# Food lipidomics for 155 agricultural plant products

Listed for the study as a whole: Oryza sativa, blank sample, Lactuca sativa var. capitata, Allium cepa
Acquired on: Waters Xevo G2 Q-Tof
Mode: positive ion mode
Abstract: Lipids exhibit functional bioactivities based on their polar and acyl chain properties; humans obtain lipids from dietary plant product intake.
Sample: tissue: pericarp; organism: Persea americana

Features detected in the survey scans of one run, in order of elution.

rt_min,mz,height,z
7.41,895.7253,1.5e3,1
7.41,851.7107,1.2e3,-
7.41,779.6646,8.1e2,-
7.41,766.6857,7.1e2,-
7.41,853.7259,5.5e2,-
7.41,941.5775,5.1e2,-
7.41,923.7573,4.9e2,-
7.41,628.5724,4.8e2,-
7.41,1062.8424,4.4e2,-
7.42,917.7939,1.6e3,-
7.42,429.3688,9.6e2,-
7.42,951.8159,6.9e2,-
7.42,960.8092,5.9e2,-
7.42,839.7427,5.8e2,-
7.42,338.3400,4.7e2,-
7.42,932.8037,1.9e3,-
7.42,228.1956,1.8e3,-
7.42,841.7129,1.1e3,-
7.42,980.8429,7.7e2,-
7.42,956.8133,7.4e2,-
7.42,738.6789,6.9e2,1
7.42,879.7334,6.5e2,-
7.42,321.2739,5.1e2,-
7.42,921.7405,5.0e2,-
7.43,919.8040,1.7e3,-
7.43,920.8213,1.1e3,-
7.43,848.7652,8.5e2,-
7.43,279.1550,5.9e2,-
7.43,840.7438,5.9e2,-
7.43,441.2981,4.5e2,-
7.43,226.1806,4.4e2,-
7.43,850.7021,2.2e3,-
7.43,765.6710,1.4e3,-
7.43,114.0929,1.2e3,-
7.43,840.6997,9.8e2,-
7.43,444.4112,9.0e2,-
7.43,791.6800,8.4e2,-
7.43,838.7430,6.2e2,-
7.43,815.6940,5.2e2,-
7.43,507.5349,4.5e2,-
7.44,704.6441,5.0e2,-
7.44,651.4045,2.4e3,-
7.44,840.7136,1.2e3,-
7.44,933.7740,1.0e3,-
7.44,923.7752,5.6e2,-
7.44,951.7960,5.4e2,-
7.44,878.7285,9.4e2,-
7.44,905.7780,8.8e2,-
7.44,147.9254,8.6e2,-
7.44,371.3121,5.0e2,-
7.45,653.4038,2.7e3,1
7.45,934.8036,6.7e2,-
7.45,737.7007,6.0e2,-
7.45,517.2816,5.6e2,-
7.45,931.7995,1.5e3,-
7.45,114.0916,1.2e3,-
7.45,871.5766,1.1e3,-
7.45,905.8163,8.3e2,-
7.45,128.1086,7.1e2,-
7.45,831.7063,6.7e2,-
7.45,267.1470,4.3e2,-
7.46,102.0914,6.9e2,-
7.46,726.6714,6.2e2,-
7.46,449.3366,5.4e2,-
7.46,444.3978,4.7e2,-
7.46,766.6698,4.6e2,-
7.46,1040.8810,4.6e2,-
7.46,156.1396,4.4e2,-
7.46,894.7918,1.0e3,-
7.46,906.7969,9.6e2,-
7.46,400.3403,7.0e2,-
7.46,477.3672,6.7e2,-
7.46,957.8236,6.2e2,-
7.46,881.7377,5.5e2,-
7.46,951.8163,4.8e2,-
7.47,871.6727,1.1e3,-
7.47,906.7792,9.8e2,-
7.47,841.6977,7.1e2,-
7.47,904.7988,5.0e2,-
7.49,982.2804,1.2e3,1
7.49,981.2825,1.2e3,-
7.49,980.2823,1.1e3,-
7.49,465.5167,1.1e3,-
7.49,896.7379,8.2e2,-
7.49,887.6487,5.7e2,-
7.49,441.2918,4.7e2,-
7.50,908.7656,1.9e3,-
7.50,752.6801,1.1e3,-
7.50,449.3419,5.1e2,-
7.53,958.8078,7.9e2,-
7.53,444.4064,6.4e2,-
7.53,689.6584,5.9e2,-
7.54,919.7875,5.5e2,-
7.54,111.0925,5.3e2,-
7.55,828.7082,1.6e3,1
7.55,657.5878,1.1e3,-
7.55,658.6026,9.0e2,-
7.55,507.5517,8.1e2,-
7.55,872.5705,7.5e2,-
7.55,464.5218,6.6e2,-
7.55,195.1213,5.2e2,-
7.56,392.2873,1.8e3,-
7.56,111.0902,5.2e2,-
7.56,128.1111,4.6e2,-
7.57,920.8143,2.5e3,1
7.57,1024.8316,1.5e3,-
7.57,190.9581,1.3e3,-
7.57,1038.8613,1.0e3,-
7.57,931.8187,8.7e2,1
7.57,542.4902,5.5e2,-
7.57,142.9386,4.4e2,-
7.57,791.6904,1.2e3,-
7.57,920.3102,1.1e3,-
7.57,922.3147,9.4e2,1
7.57,1026.8327,6.8e2,-
7.58,920.7533,9.5e2,-
7.58,962.7756,8.8e2,-
7.60,906.7590,2.4e3,-
7.60,913.6667,1.7e3,1
7.60,948.7628,5.6e2,1
7.61,873.5987,2.3e3,-
7.61,874.6146,1.5e3,-
7.61,864.7759,1.1e3,-
7.61,936.7959,9.4e2,-
7.61,924.3092,7.4e2,-
7.61,826.7742,4.9e2,-
7.63,876.6189,1.1e3,-
7.65,871.5605,9.0e2,-
7.65,338.3350,6.5e2,-
7.65,778.6984,6.4e2,-
7.65,1064.8699,5.4e2,1
7.65,714.5087,4.8e2,-
7.67,959.8299,1.2e3,-
7.67,1064.9011,6.9e2,-
7.67,449.3431,6.2e2,-
7.68,817.7161,1.7e3,-
7.68,889.7280,1.0e3,-
7.68,427.3760,8.5e2,-
7.68,957.8318,4.7e2,-
7.68,864.6349,4.5e2,-
7.69,1010.8432,2.2e3,1
7.69,228.1987,2.2e3,-
7.69,783.6793,2.0e3,-
7.69,103.1131,9.5e2,-
7.69,321.2784,6.2e2,-
7.69,899.7816,5.9e2,-
7.70,917.8115,2.4e3,-
7.70,880.7351,1.8e3,1
7.70,858.7538,9.6e2,-
7.70,921.7426,8.7e2,-
7.70,1035.8459,7.7e2,1
7.70,1050.8733,6.9e2,1
7.70,103.1093,5.7e2,-
7.70,1049.8634,5.6e2,-
7.71,805.7055,1.8e3,-
7.71,642.5785,1.1e3,-
7.71,1013.8174,7.2e2,-
7.73,804.7066,1.5e3,-
7.73,871.5775,8.1e2,-
7.74,519.2914,6.6e2,-
7.74,1039.8835,6.2e2,-
7.74,764.6358,5.4e2,-
7.74,578.5839,4.4e2,-
7.75,882.7535,1.9e3,-
7.75,1010.8259,1.2e3,-
7.75,672.6211,1.1e3,-
7.75,190.9562,1.1e3,-
7.75,477.3573,8.9e2,-
7.75,869.6311,8.5e2,-
7.75,984.8339,6.6e2,-
7.75,504.3202,6.4e2,-
7.75,787.7531,6.1e2,-
7.75,1024.8508,5.1e2,-
7.75,309.2315,4.4e2,-
7.76,889.6721,2.2e3,-
7.76,671.6127,1.5e3,-
7.76,188.9565,1.2e3,-
7.76,875.7166,1.0e3,-
7.76,632.5862,9.2e2,-
7.76,613.5570,7.3e2,-
7.76,942.7773,7.0e2,-
7.76,869.5845,7.0e2,-
7.76,763.6774,4.9e2,-
7.76,952.7908,4.7e2,1
7.76,764.6508,4.7e2,-
7.77,754.6855,1.7e3,-
7.77,881.7312,1.1e3,-
7.77,745.6482,9.3e2,1
7.77,984.7992,7.9e2,-
7.77,985.8190,7.0e2,-
7.77,891.7466,5.5e2,-
7.79,872.7424,1.4e3,-
7.79,994.8381,1.4e3,-
7.79,399.3485,1.0e3,-
7.79,755.7008,9.4e2,-
7.79,890.6601,8.8e2,-
7.79,795.7087,6.3e2,-
7.81,839.6532,1.7e3,1
7.81,427.3808,1.7e3,-
7.81,602.5830,1.4e3,-
7.81,834.7483,1.2e3,-
7.81,866.7818,9.6e2,-
7.81,960.8372,9.2e2,-
7.83,995.8706,1.3e3,-
7.83,948.8248,1.2e3,-
7.86,908.7782,2.4e3,-
7.86,934.8211,1.4e3,-
7.86,147.9296,1.4e3,-
7.86,392.2874,1.3e3,-
7.86,964.7998,1.0e3,-
7.86,128.1072,5.3e2,-
7.88,876.7875,4.7e2,-
7.91,888.7776,1.9e3,-
7.91,974.8452,1.4e3,-
7.91,915.7516,1.3e3,-
7.91,933.8161,9.2e2,-
7.95,960.8269,2.3e3,1
7.95,995.8561,2.2e3,-
7.95,780.7071,1.7e3,-
7.95,915.7939,1.4e3,-
7.95,929.8036,7.9e2,1
7.95,171.1496,7.8e2,-
7.95,427.3746,6.7e2,-
7.95,932.7951,5.9e2,-
8.02,809.6976,7.7e2,-
8.05,893.6908,7.4e2,-
8.09,871.5652,1.4e3,-
8.09,477.3660,8.4e2,-
8.09,942.7944,6.8e2,-
8.12,1037.8661,2.7e3,1
8.12,1036.8705,2.4e3,-
8.12,670.6161,1.4e3,-
8.15,835.7381,2.3e3,-
8.15,910.7858,2.2e3,-
8.15,924.7983,1.9e3,1
8.15,708.6680,9.0e2,-
8.19,944.8279,2.3e3,-
8.19,936.8153,1.8e3,-
8.19,891.7828,1.4e3,-
8.19,400.3488,4.6e2,-
8.23,853.7654,2.4e3,-
8.23,782.7263,1.8e3,-
8.23,925.7816,1.7e3,-
8.23,944.8025,1.2e3,-
8.23,977.8688,8.2e2,-
8.26,917.7955,2.3e3,-
8.26,935.6202,2.1e3,-
8.26,867.6801,2.1e3,-
8.26,950.8012,9.6e2,-
8.29,930.8142,2.3e3,-
8.29,575.4972,1.4e3,-
8.29,932.8149,7.6e2,-
8.33,902.8137,1.3e3,-
8.33,946.8264,6.2e2,-
8.33,1022.8948,4.6e2,-
8.36,874.5926,2.7e3,-
8.36,957.8243,1.3e3,-
8.36,951.8085,1.1e3,1
8.36,958.8415,7.5e2,-
8.36,960.8388,7.3e2,-
8.40,1002.8684,2.7e3,-
8.40,989.8533,2.2e3,-
8.40,928.8001,2.1e3,1
8.40,873.5434,1.7e3,-
8.40,879.7268,1.2e3,-
8.40,894.7019,1.0e3,-
8.40,855.7387,9.6e2,-
8.40,872.1918,6.2e2,-
8.40,871.5856,5.9e2,-
8.40,171.1536,4.6e2,-
8.44,190.9597,1.0e3,-
8.44,921.8338,6.9e2,-
8.44,1000.8331,4.6e2,-
8.47,968.8237,2.4e3,-
8.47,927.8146,2.3e3,-
8.47,970.8259,9.8e2,1
8.50,986.8436,5.2e2,-
8.50,149.0277,4.5e2,-
8.54,906.8184,1.5e3,-
8.54,947.8278,1.4e3,-
8.54,392.2945,8.1e2,-
8.57,853.7182,2.6e3,-
8.57,939.6516,1.7e3,-
8.57,927.7985,1.1e3,-
8.57,922.8061,6.5e2,-
8.60,937.6366,2.6e3,-
8.60,577.5183,1.9e3,-
8.60,549.4836,1.4e3,-
8.60,810.7539,1.1e3,-
8.60,966.8393,8.5e2,-
8.60,992.6328,6.0e2,-
8.64,959.8128,6.4e2,-
8.68,576.5084,1.4e3,-
8.71,953.8159,2.2e3,-
8.71,880.7310,2.2e3,-
8.71,966.6613,1.8e3,-
8.71,958.8370,1.6e3,1
8.71,1006.8880,1.2e3,-
8.71,992.8797,8.2e2,-
8.71,948.8423,5.0e2,-
8.71,949.8175,4.5e2,-
8.75,880.7428,2.0e3,1
8.75,601.5198,1.7e3,-
8.75,879.8260,1.3e3,-
8.78,883.7805,1.4e3,-
8.78,992.6662,1.1e3,-
8.81,970.8377,2.7e3,1
8.81,1030.8968,2.7e3,1
8.81,992.6757,2.1e3,-
8.81,900.4358,1.9e3,-
8.81,985.8549,1.6e3,-
8.81,905.8391,1.3e3,-
8.81,956.8410,1.2e3,-
8.81,899.8095,8.3e2,-
8.81,975.8443,6.0e2,-
8.89,188.9582,1.3e3,-
8.89,114.0912,7.4e2,-
8.92,921.8456,1.3e3,-
8.92,872.7361,1.2e3,-
8.92,974.8908,8.4e2,-
8.95,857.7479,1.6e3,-
8.95,871.7130,1.5e3,-
8.95,975.8828,8.5e2,-
8.95,872.7859,5.8e2,-
8.99,941.6541,2.3e3,1
8.99,965.8225,1.9e3,-
8.99,921.8242,1.8e3,-
9.02,578.5335,1.3e3,-
9.06,881.7536,2.4e3,-
9.06,876.1117,1.9e3,3
9.06,960.8592,1.8e3,-
9.06,882.7706,1.7e3,-
9.06,955.8335,9.1e2,-
9.06,881.7104,8.5e2,-
9.06,933.8344,7.7e2,-
9.10,948.8322,6.2e2,-
9.16,1032.9129,2.5e3,-
9.16,1019.8979,2.0e3,-
9.16,944.7103,1.3e3,-
9.16,1033.9368,1.3e3,-
9.16,905.0351,7.3e2,-
9.16,982.8613,5.7e2,-
9.16,957.8651,4.4e2,-
9.16,536.1701,4.4e2,-
9.20,923.7398,2.7e3,-
9.20,959.8482,8.6e2,-
9.20,925.7510,5.9e2,-
9.20,987.8542,5.9e2,1
9.23,838.7843,1.9e3,-
9.23,397.3751,1.8e3,-
9.26,969.8567,2.5e3,1
9.26,933.7549,1.6e3,-
9.26,900.7797,8.6e2,-
9.26,898.7767,7.1e2,-
9.26,116.1066,6.8e2,-
9.26,111.0939,6.0e2,-
9.29,1023.8920,2.6e3,1
9.29,190.9587,1.6e3,-
9.29,420.3213,1.5e3,-
9.29,934.7971,1.4e3,1
9.29,942.8558,4.3e2,-
9.31,1106.8973,6.8e2,-
9.31,714.6718,5.8e2,-
9.33,932.8441,1.8e3,-
9.33,129.1028,1.1e3,-
9.35,409.3798,2.3e3,1
9.35,904.8073,2.1e3,-
9.35,824.7778,6.5e2,1
9.35,517.2914,5.0e2,-
9.35,477.3740,7.2e2,-
9.35,449.3355,7.2e2,-
9.35,128.1067,5.4e2,-
9.36,897.8239,5.8e2,-
9.36,810.7475,5.5e2,-
9.37,896.7773,1.4e3,-
9.37,977.8819,7.4e2,-
9.37,912.8342,7.1e2,-
9.37,748.6854,6.7e2,1
9.37,970.8819,6.4e2,-
9.37,851.7404,5.9e2,-
9.37,400.3514,4.9e2,-
9.38,118.0865,1.4e3,-
9.38,229.2001,4.9e2,-
9.38,519.2993,4.7e2,-
9.38,941.8392,4.5e2,-
9.38,865.8105,4.3e2,-
9.38,979.8606,2.0e3,1
9.38,932.8526,1.2e3,-
9.38,864.7815,1.1e3,-
9.38,976.8938,8.1e2,-
9.38,708.6562,6.9e2,-
9.38,450.3498,6.9e2,-
9.38,911.8182,6.5e2,-
9.38,127.1152,4.8e2,-
9.39,824.7696,9.5e2,-
9.39,103.1128,8.3e2,-
9.39,810.7677,6.1e2,-
9.39,796.7269,5.2e2,-
9.39,142.9413,4.7e2,-
9.39,848.7693,1.5e3,-
